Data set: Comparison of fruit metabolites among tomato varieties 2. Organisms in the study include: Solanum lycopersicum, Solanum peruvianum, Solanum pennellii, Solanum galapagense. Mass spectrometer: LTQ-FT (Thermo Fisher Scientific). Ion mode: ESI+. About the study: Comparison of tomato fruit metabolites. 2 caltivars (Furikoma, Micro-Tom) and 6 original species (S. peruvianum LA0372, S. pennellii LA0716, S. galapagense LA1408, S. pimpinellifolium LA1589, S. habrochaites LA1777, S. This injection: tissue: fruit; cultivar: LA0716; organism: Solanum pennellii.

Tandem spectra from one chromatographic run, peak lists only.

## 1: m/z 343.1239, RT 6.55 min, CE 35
256.2617  59; 275.0503  151; 289.1990  79;
300.8862  72; 306.1706  130; 307.3284  84;
314.7437  168; 316.0569  217; 324.8914  1000;
326.0400  464

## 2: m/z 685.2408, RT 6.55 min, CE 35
342.6279  168; 504.7466  1000; 513.4921  599;
667.5805  220

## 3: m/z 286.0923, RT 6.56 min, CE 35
124.0591  1000

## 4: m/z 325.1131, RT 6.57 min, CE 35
127.1154  126; 145.0974  158; 163.0454  250;
253.0161  89; 258.8530  167; 268.1976  117;
270.9499  293; 288.2239  161; 288.9323  1000;
306.9330  80

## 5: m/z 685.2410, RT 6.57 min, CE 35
297.9630  575; 324.9827  127; 341.9200  1000;
487.0352  249; 548.2748  550; 639.2057  197;
649.9929  719

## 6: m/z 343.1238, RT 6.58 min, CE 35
183.1801  107; 258.7295  282; 272.3147  141;
289.8094  168; 308.1082  161; 315.2421  119;
324.0317  109; 324.7204  1000; 325.3438  208;
325.9492  384

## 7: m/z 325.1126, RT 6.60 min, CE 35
127.1117  122; 144.9955  161; 162.9201  253;
253.1416  102; 258.9116  166; 268.1389  169;
270.9705  324; 288.2753  215; 288.9194  1000;
306.9354  82

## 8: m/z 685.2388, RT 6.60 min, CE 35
342.6860  1000; 487.3563  358; 504.6697  199;
505.6857  272; 514.0195  509; 611.1713  329;
649.1366  177; 666.0250  266; 666.9510  158;
668.1246  293

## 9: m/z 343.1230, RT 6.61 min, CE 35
202.9753  434; 230.9778  309; 245.0584  105;
246.2354  347; 278.9340  169; 306.7990  140;
315.2009  291; 316.0764  208; 325.0429  1000;
328.3595  312

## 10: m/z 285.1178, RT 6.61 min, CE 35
147.1461  64; 153.1593  1000; 169.1771  66;
197.0324  177; 222.9146  242; 225.1553  115;
243.2115  84; 249.0432  40; 257.1435  40;
267.2890  98

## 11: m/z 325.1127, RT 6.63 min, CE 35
127.1071  155; 145.0623  212; 162.9050  323;
253.0903  120; 258.7626  157; 268.1346  516;
269.2106  141; 271.0344  401; 288.3154  282;
288.9441  1000

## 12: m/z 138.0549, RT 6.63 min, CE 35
94.3385  1000; 120.0502  942

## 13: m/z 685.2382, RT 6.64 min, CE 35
324.7234  278; 342.2115  150; 433.9922  215;
504.8823  1000; 624.3615  410; 666.9597  516

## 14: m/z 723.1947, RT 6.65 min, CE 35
219.0436  647; 380.6778  268; 440.9921  140;
535.8413  99; 619.0934  89; 659.2784  477;
665.9069  151; 673.4047  225; 680.3004  1000;
700.3860  483

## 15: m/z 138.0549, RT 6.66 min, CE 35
91.9807  441; 94.0982  1000

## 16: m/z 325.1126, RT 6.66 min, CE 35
127.1193  102; 144.9959  156; 163.0591  312;
252.9600  91; 258.9157  113; 268.1661  845;
269.1982  248; 271.0513  307; 288.8126  1000;
307.1113  70

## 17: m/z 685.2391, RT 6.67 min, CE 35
343.1576  237; 444.0515  442; 487.1002  408;
666.9071  1000

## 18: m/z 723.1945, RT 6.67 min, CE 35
305.1211  151; 336.9755  119; 378.6568  1000;
513.3557  249; 561.0901  193; 588.5436  632;
676.9432  272; 680.8253  221; 704.9805  138

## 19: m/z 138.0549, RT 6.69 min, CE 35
94.1217  1000

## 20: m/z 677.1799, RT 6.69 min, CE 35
335.1716  1000; 383.1880  64; 398.2882  47;
513.3231  54; 515.0726  163; 615.1797  156;
659.2512  26

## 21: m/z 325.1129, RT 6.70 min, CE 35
127.1107  79; 145.1139  147; 163.0196  303;
252.8475  50; 258.8231  61; 268.1595  1000;
269.2111  232; 270.9505  194; 288.8425  492;
307.0154  58

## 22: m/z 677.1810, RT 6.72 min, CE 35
255.3183  118; 335.0776  1000; 456.1982  119;
489.2231  138; 515.2676  38; 659.1760  32

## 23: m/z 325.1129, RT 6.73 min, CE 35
127.0353  59; 144.9980  153; 163.0089  282;
259.0889  32; 268.1832  1000; 269.1796  260;
270.9572  167; 288.3460  74; 288.9608  304;
307.0952  37

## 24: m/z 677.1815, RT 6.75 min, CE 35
309.1574  320; 335.0684  1000; 379.2343  307;
464.9791  290; 474.0725  382; 482.0730  459;
496.8777  712; 515.4031  542; 523.5688  386;
530.3735  458

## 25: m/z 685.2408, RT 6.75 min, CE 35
222.1877  302; 430.1465  246; 504.8087  265;
570.5029  144; 630.4320  1000; 639.3334  613;
648.3345  253; 666.8089  96; 668.7736  132

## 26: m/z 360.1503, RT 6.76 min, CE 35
127.1668  63; 145.0666  20; 163.0049  25;
180.0038  39; 198.1443  34; 276.8476  37;
288.9753  109; 306.6701  121; 324.8234  1000;
342.7448  745

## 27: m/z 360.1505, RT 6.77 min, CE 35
162.9668  66; 180.1151  39; 197.9833  44;
289.0145  66; 306.2435  43; 306.9024  61;
323.9639  94; 324.7919  1000; 341.9664  102;
342.7857  651

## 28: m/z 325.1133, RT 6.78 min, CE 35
127.0950  30; 145.0253  55; 147.1409  41;
162.9780  111; 212.1291  31; 268.1224  1000;
269.2423  342; 271.0228  63; 288.8817  113;
306.9528  32

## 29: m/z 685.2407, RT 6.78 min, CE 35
251.0895  188; 268.1733  71; 324.6701  167;
463.2047  219; 512.5486  359; 639.1500  296;
658.4615  305; 667.0153  1000

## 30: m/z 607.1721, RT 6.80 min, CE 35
245.1848  47; 363.2612  72; 395.2165  1000;
396.1844  47; 445.0988  86; 487.1814  20;
542.9916  23; 560.9105  277; 575.3204  48;
589.1810  16
